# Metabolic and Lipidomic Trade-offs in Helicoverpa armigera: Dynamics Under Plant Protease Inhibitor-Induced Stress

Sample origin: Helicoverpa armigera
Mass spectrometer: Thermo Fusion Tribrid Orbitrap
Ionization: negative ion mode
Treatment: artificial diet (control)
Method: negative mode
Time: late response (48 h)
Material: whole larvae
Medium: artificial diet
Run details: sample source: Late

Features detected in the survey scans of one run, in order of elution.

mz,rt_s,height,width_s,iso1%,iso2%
435.1150,414,1.4e4,11,-,-
432.1137,414,1.4e4,9,-,-
711.5056,414,1.4e4,18,-,-
465.3579,414,1.3e4,20,-,-
367.2463,414,1.2e4,27,-,-
527.1826,414,1.1e4,14,-,-
323.2203,414,1.1e4,12,-,-
608.3963,414,1.1e4,12,-,-
831.2579,414,1.1e4,14,-,-
627.2951,416,3.4e4,23,-,-
381.1613,416,2.7e4,16,22,-
384.1610,416,1.8e4,20,-,-
583.4008,416,1.7e4,11,-,-
257.0518,416,1.2e4,27,-,-
429.1126,416,1.1e4,9,-,-
510.1540,416,1.0e4,12,-,-
899.2451,416,1.0e4,14,-,-
459.1955,416,9.8e3,14,-,-
310.1739,416,9.1e3,56,-,-
439.3176,417,4.2e4,18,20,-
615.3307,417,4.1e4,11,29,36
599.3954,417,3.8e4,14,44,-
353.1638,417,3.0e4,16,-,-
429.2890,417,1.9e4,18,-,-
527.3380,417,1.4e4,43,-,-
1011.4592,417,1.2e4,34,-,-
235.9260,417,1.2e4,72,-,-
621.4743,417,1.1e4,32,-,-
595.1702,417,1.1e4,12,-,-
221.1545,417,9.1e3,39,-,-
306.9190,419,8.6e4,109,-,-
642.3499,419,2.1e4,9,-,-
301.2384,419,2.0e4,23,-,-
459.3481,419,1.9e4,14,-,-
371.9009,419,1.8e4,145,-,-
401.1589,419,1.2e4,16,-,-
456.3081,419,9.6e3,21,-,-
799.1330,419,9.2e3,14,-,-
943.4719,421,2.2e4,34,48,-
449.3634,421,1.3e4,16,-,-
729.5159,421,1.1e4,30,-,-
353.2698,421,9.1e3,27,-,-
508.3408,423,3.6e4,14,-,-
911.5084,423,1.1e4,11,-,-
875.5317,424,5.6e4,14,59,-
636.4066,424,3.7e4,7,47,-
383.3167,424,1.1e4,16,-,-
521.9136,426,3.7e4,166,39,-
596.3934,426,2.8e4,14,-,-
873.5159,426,2.6e4,12,56,-
481.3323,426,2.1e4,21,37,-
620.4115,426,1.0e4,11,-,-
474.3225,428,6.6e4,14,-,-
428.3169,428,5.8e4,12,31,-
536.3722,428,4.4e4,11,35,-
397.1686,428,4.1e4,18,23,-
265.1479,428,4.0e4,21,-,-
859.5364,428,3.5e4,12,60,-
905.5424,428,3.3e4,9,50,-
464.2937,428,3.0e4,12,-,-
458.1296,428,2.2e4,12,-,-
299.9190,428,2.2e4,12,-,-
455.1282,428,1.7e4,11,-,-
651.3758,428,1.7e4,9,-,-
895.5130,428,1.6e4,11,70,-
410.1766,428,1.5e4,7,-,-
386.9396,428,1.4e4,82,-,-
328.1683,428,1.4e4,16,-,-
689.1730,428,1.1e4,28,-,-
533.2345,428,1.1e4,18,-,-
608.1517,428,1.0e4,18,-,-
825.1482,428,9.9e3,33,-,-
318.9520,428,9.8e3,83,-,-
426.1715,430,8.6e4,11,19,-
327.2539,430,8.5e4,21,18,-
400.1477,430,7.1e4,9,12,36
646.4272,430,5.0e4,11,53,15
309.1706,430,4.8e4,55,-,-
453.9262,430,4.7e4,143,-,-
459.1284,430,3.7e4,12,26,55
563.5047,430,3.6e4,11,45,-
860.5659,430,3.5e4,16,48,-
377.2728,430,3.4e4,37,17,-
456.1290,430,3.1e4,12,-,-
468.1821,430,3.0e4,11,-,-
457.1272,430,2.9e4,12,-,-
379.1793,430,2.9e4,12,-,-
453.1300,430,2.7e4,12,-,-
236.1053,430,2.6e4,44,-,-
325.1842,430,2.4e4,21,-,-
407.1768,430,2.4e4,14,-,-
536.1696,430,1.6e4,14,-,-
621.1856,430,1.3e4,23,-,-
553.1984,430,1.3e4,27,-,-
523.0891,430,1.2e4,122,-,-
583.4582,430,1.1e4,21,-,-
466.2912,430,1.1e4,12,-,-
757.5478,430,9.1e3,20,-,-
329.1525,432,1.9e4,12,-,-
449.1613,432,1.7e4,11,-,-
339.2002,432,1.7e4,32,-,-
575.3736,432,1.5e4,12,-,-
485.2105,432,1.4e4,20,-,-
467.3205,432,1.2e4,11,-,-
362.1665,432,1.0e4,27,-,-
993.5945,433,4.0e4,9,51,28
619.4580,433,2.9e4,43,41,-
983.5659,433,2.1e4,7,46,-
395.2438,433,1.9e4,11,-,-
537.2788,433,1.7e4,28,47,31
567.3690,433,1.5e4,11,-,-
772.5137,433,1.3e4,48,51,-
440.2235,433,1.2e4,32,-,-
756.5353,433,1.1e4,43,-,-
741.2416,433,1.1e4,14,-,-
474.2859,433,1.0e4,49,-,-
751.2699,435,5.7e4,16,35,-
819.2575,435,4.0e4,18,43,-
887.2446,435,2.8e4,23,42,-
463.3430,435,2.7e4,20,30,-
837.6286,435,1.9e4,11,54,-
955.2318,435,1.6e4,21,39,-
605.2664,435,1.2e4,7,-,-
673.2535,435,1.1e4,23,-,-
571.3309,435,1.0e4,7,-,-
721.5375,437,2.0e4,18,48,-
454.9269,437,1.6e4,139,-,-
456.2185,437,1.4e4,20,-,-
1023.2198,437,1.2e4,16,-,-
780.5216,437,1.0e4,14,56,-
723.5949,439,2.2e4,16,56,-
535.1808,439,1.6e4,11,-,-
585.4864,439,9.9e3,14,-,-
532.1815,439,9.8e3,9,-,-
1056.6576,441,6.3e4,12,61,22
349.2359,441,4.0e4,21,15,-
533.1798,441,1.2e4,11,-,-
420.2966,441,9.3e3,14,-,-
1192.6317,441,8.9e3,14,-,-
1124.6449,442,1.9e4,14,55,-
831.2573,442,1.4e4,21,-,-
505.3357,442,1.2e4,35,-,-
378.2238,442,1.1e4,21,-,-
473.2211,442,1.0e4,21,-,-
627.2948,444,4.3e4,14,30,-
695.2823,444,3.0e4,16,40,-
763.2697,444,2.0e4,16,44,-
641.1639,444,1.2e4,16,-,-
581.3699,444,9.9e3,28,-,-
341.2695,446,1.7e4,21,-,-
261.1344,446,1.7e4,389,-,-
899.2447,446,1.2e4,17,-,-
757.1608,446,9.9e3,25,-,-
898.4933,449,1.5e4,24,-,-
642.4139,449,1.2e4,15,-,-
701.5111,451,1.9e4,14,53,-
324.2366,451,1.6e4,47,-,-
420.2504,451,1.2e4,322,-,-
929.5783,451,1.2e4,14,-,-
226.9658,451,9.2e3,67,-,-
637.4322,453,2.9e4,14,36,-
734.4423,453,2.5e4,17,56,-
718.8556,453,2.5e4,19,-,-
313.2747,453,1.3e4,21,-,-
919.4728,453,1.1e4,26,-,-
421.3109,453,9.1e3,10,-,-
451.3428,455,1.9e4,17,37,-
636.8277,455,1.5e4,19,-,-
786.8431,455,1.2e4,21,-,-
570.8368,455,1.2e4,17,-,-
360.9741,455,9.4e3,19,-,-
685.5421,456,2.7e4,8,57,-
782.8312,456,2.4e4,15,-,-
537.9005,456,1.9e4,17,-,-
568.8402,456,1.7e4,19,-,-
240.9286,456,1.6e4,19,-,-
697.5384,456,1.6e4,12,-,-
502.8493,456,1.5e4,21,-,-
296.8901,456,1.4e4,19,58,-
704.8152,456,1.3e4,15,-,-
860.8471,456,1.3e4,17,-,-
716.8403,456,1.2e4,19,-,-
850.8187,456,1.2e4,12,-,-
605.8880,456,1.1e4,17,-,-
662.8290,456,9.2e3,19,-,-
792.8600,458,3.1e4,19,21,-
897.4904,458,2.8e4,63,-,-
1020.6599,458,1.6e4,15,63,-
549.3237,458,1.2e4,12,-,-
931.5943,458,1.2e4,8,63,-
435.8936,458,9.9e3,23,-,-
708.8269,458,9.8e3,19,-,-
734.8290,458,9.5e3,19,-,-
634.8905,458,9.4e3,19,-,-
723.5533,460,4.4e4,13,50,-
388.2526,460,1.1e4,40,-,-
493.3108,461,4.7e4,21,-,-
560.3330,461,1.3e4,12,-,-
797.5034,461,1.2e4,17,77,-
628.3213,461,9.9e3,15,-,-
683.5262,463,8.8e4,17,44,6
673.4973,463,2.9e4,19,51,31
527.2816,463,2.1e4,19,-,-
692.2854,463,1.3e4,26,-,-
851.6449,463,1.2e4,28,-,-
835.2818,463,1.0e4,38,-,-
700.5164,463,9.6e3,19,-,-
632.3095,463,9.4e3,26,-,-
619.2823,465,7.5e4,31,29,34
687.2698,465,6.0e4,37,-,-
1077.6486,465,5.5e4,12,54,34
1145.6360,465,3.9e4,12,68,27
597.3803,465,2.9e4,21,44,-
577.2973,465,2.6e4,24,-,-
595.2929,465,2.6e4,21,46,-
623.2943,465,2.5e4,13,31,-
397.3323,465,1.8e4,15,-,-
963.2316,465,1.3e4,33,-,-
1008.6405,465,1.1e4,35,-,-
699.4695,465,1.0e4,12,-,-
553.3208,467,7.5e4,22,33,-
494.3168,467,2.4e4,26,-,-
493.3641,467,2.4e4,21,-,-
689.2659,467,2.3e4,33,-,-
713.2729,467,2.0e4,29,-,-
493.3200,468,8.1e4,19,36,-
578.3135,468,5.8e4,40,-,-
691.2820,468,2.5e4,31,-,-
645.2850,468,2.3e4,29,-,-
759.2692,468,2.3e4,31,38,-
511.3108,468,1.5e4,21,35,-
929.5799,468,1.3e4,12,59,-
714.2902,468,1.2e4,33,-,-
1135.6076,468,1.0e4,21,107,61
755.2574,469,4.7e4,37,41,34
827.2569,469,2.2e4,33,-,-
849.2475,469,1.3e4,38,-,-
902.2644,471,3.4e4,38,-,-
494.3571,471,2.6e4,15,-,-
495.3627,471,1.4e4,13,-,-
781.2603,473,1.8e4,31,-,-
858.5506,473,1.7e4,19,-,-
834.2771,475,5.0e4,37,-,-
461.3850,475,9.0e3,29,-,-
655.4222,477,7.2e4,12,41,14
967.5714,477,5.9e4,12,62,41
701.4278,477,3.6e4,12,48,-
826.4675,477,3.6e4,23,45,22
836.5666,477,3.6e4,14,49,-
1037.2356,477,3.3e4,40,-,-
891.2322,477,2.8e4,38,-,-
1105.2230,477,2.4e4,37,-,-
994.5903,477,1.8e4,12,53,-
579.3175,477,1.7e4,40,-,-
895.2443,477,1.6e4,37,-,-
494.3595,477,1.4e4,34,-,-
748.5137,477,1.2e4,14,57,-
985.2224,477,1.0e4,22,-,-
569.4786,477,9.5e3,9,-,-
903.2691,477,9.1e3,40,-,-
675.3028,477,8.9e3,24,-,-
901.2610,478,9.0e4,37,-,-
579.3608,478,7.3e4,14,32,33
703.3673,478,4.4e4,12,46,-
842.5562,478,3.0e4,22,50,-
1034.6766,478,2.6e4,16,59,23
1091.5777,478,2.6e4,12,93,40
543.3834,478,1.5e4,14,-,-
840.5400,478,1.5e4,28,49,-
1173.2107,478,1.4e4,33,-,-
893.2286,478,1.1e4,37,45,-
969.2483,480,5.5e4,38,42,-
823.2448,480,3.7e4,37,42,39
688.2734,480,2.1e4,35,-,-
959.2196,480,1.9e4,42,48,-
719.5112,480,1.1e4,18,-,-
322.2211,482,4.5e4,14,17,-
606.3797,482,2.3e4,14,34,-
671.2968,482,1.9e4,14,39,-
295.2101,482,1.7e4,12,-,-
892.2358,482,1.0e4,45,-,-
605.3764,482,1.0e4,14,-,-
862.5824,484,4.3e4,20,71,16
774.5300,484,2.1e4,16,40,-
1095.1940,484,1.2e4,44,50,-
631.3277,485,1.8e4,21,49,-
615.4055,485,1.7e4,14,-,-
1038.2384,485,1.7e4,40,37,-
1106.2269,485,1.1e4,37,-,-
1031.2181,485,1.0e4,38,-,-
782.2774,485,9.4e3,35,-,-
563.3396,487,4.6e4,21,38,-
1027.2068,487,1.7e4,40,-,-
595.4955,489,2.6e4,23,44,-
711.5059,489,1.9e4,30,-,-
738.5249,489,1.9e4,30,-,-
1163.1815,491,9.5e3,38,-,-
493.3573,493,1.9e4,14,-,-
561.2661,494,7.0e4,16,31,39
640.8396,494,1.9e4,20,-,-
436.8770,494,1.8e4,105,-,-
786.8436,494,1.6e4,21,-,-
689.4880,494,1.0e4,16,-,-
985.6048,496,1.1e4,9,-,-
849.5141,496,9.2e3,16,-,-
294.9535,496,9.1e3,121,-,-
541.3206,498,8.4e4,18,31,-
1033.6258,498,1.8e4,9,64,-
987.6200,498,1.5e4,11,-,-
564.9367,498,9.2e3,25,-,-
713.5214,500,7.4e4,20,34,-
737.5215,500,4.2e4,34,-,-
677.5114,500,3.5e4,12,45,-
718.8560,500,2.5e4,23,-,-
619.4219,500,1.3e4,14,-,-
699.3146,500,1.2e4,23,-,-
496.9489,500,1.2e4,23,-,-
928.8352,500,1.1e4,21,-,-
395.2781,500,1.1e4,18,-,-
464.8785,500,9.2e3,81,-,-
514.8933,501,7.7e4,111,-,-
582.8811,501,5.5e4,109,17,-
792.8604,501,4.5e4,21,18,-
653.3910,501,2.6e4,16,43,-
860.8476,501,2.6e4,20,-,-
781.5090,501,1.0e4,23,52,-
595.8590,501,9.9e3,27,-,-
673.8759,501,9.7e3,16,-,-
854.8304,501,9.7e3,27,-,-
703.5271,503,6.1e4,14,47,-
504.8643,503,2.0e4,37,-,-
362.9412,503,1.8e4,109,-,-
735.5056,503,1.2e4,18,-,-
918.8066,503,1.2e4,16,-,-
446.9059,505,6.8e4,114,-,-
253.1445,505,1.1e4,395,-,-
911.5684,505,1.1e4,12,-,-
945.4880,507,8.6e4,85,46,-
378.9184,507,7.7e4,109,8,-
1081.4625,507,2.9e4,74,51,-
659.4510,507,2.3e4,50,40,-
418.8305,507,2.3e4,50,-,-
390.9012,507,1.4e4,27,-,-
691.1893,507,9.5e3,25,-,-
238.9316,509,5.4e4,112,-,-
1013.4752,509,4.3e4,86,72,27
428.1872,509,2.9e4,21,-,-
361.1632,509,2.9e4,18,-,-
502.3538,509,2.2e4,14,48,-
609.4740,509,2.2e4,30,40,-
809.4225,509,2.0e4,11,-,-
486.8182,509,1.9e4,82,-,-
456.3484,509,1.6e4,11,-,-
409.1928,509,1.5e4,13,-,-
599.3622,509,1.3e4,12,-,-
467.3489,509,1.2e4,20,-,-
553.4477,509,1.1e4,25,-,-
383.3531,509,1.0e4,32,-,-
402.3144,509,9.3e3,11,-,-
487.2268,509,9.1e3,21,-,-
583.4584,509,9.0e3,18,-,-
666.4536,510,5.2e4,7,52,-
603.4399,510,3.8e4,9,23,-
308.9161,510,3.4e4,112,-,-
400.9093,510,3.3e4,100,-,-
807.5246,510,3.1e4,16,51,-
461.1442,510,3.1e4,9,-,-
629.4560,510,3.0e4,13,-,-
381.1952,510,2.8e4,11,-,-
630.4589,510,2.5e4,9,-,-
236.1054,510,2.5e4,18,-,-
627.4398,510,2.5e4,11,44,34
470.1977,510,2.1e4,11,-,-
459.1430,510,2.0e4,9,-,-
377.0857,510,1.9e4,21,-,-
799.3940,510,1.8e4,11,-,-
875.5109,510,1.4e4,14,-,-
650.4588,510,1.4e4,7,-,-
463.1462,510,1.4e4,11,-,-
656.4750,510,1.3e4,7,-,-
775.5143,510,1.2e4,11,-,-
402.1633,510,1.2e4,7,-,-
329.1524,510,1.2e4,11,-,-
257.0519,510,1.1e4,48,-,-
310.1741,510,1.1e4,52,-,-
772.5150,510,9.7e3,34,-,-
555.2142,510,9.6e3,27,-,-
328.1685,510,9.2e3,53,-,-
538.1853,510,9.2e3,13,-,-
679.5274,512,8.4e4,16,41,11
399.1844,512,6.6e4,12,21,-
685.4819,512,3.9e4,18,47,23
265.1480,512,3.3e4,14,-,-
473.2827,512,3.1e4,16,33,-
421.3092,512,2.1e4,7,-,-
1149.4498,512,2.1e4,72,62,-
458.1449,512,2.0e4,9,-,-
947.4995,512,2.0e4,52,40,-
332.9218,512,1.9e4,96,-,-
455.1458,512,1.7e4,9,-,-
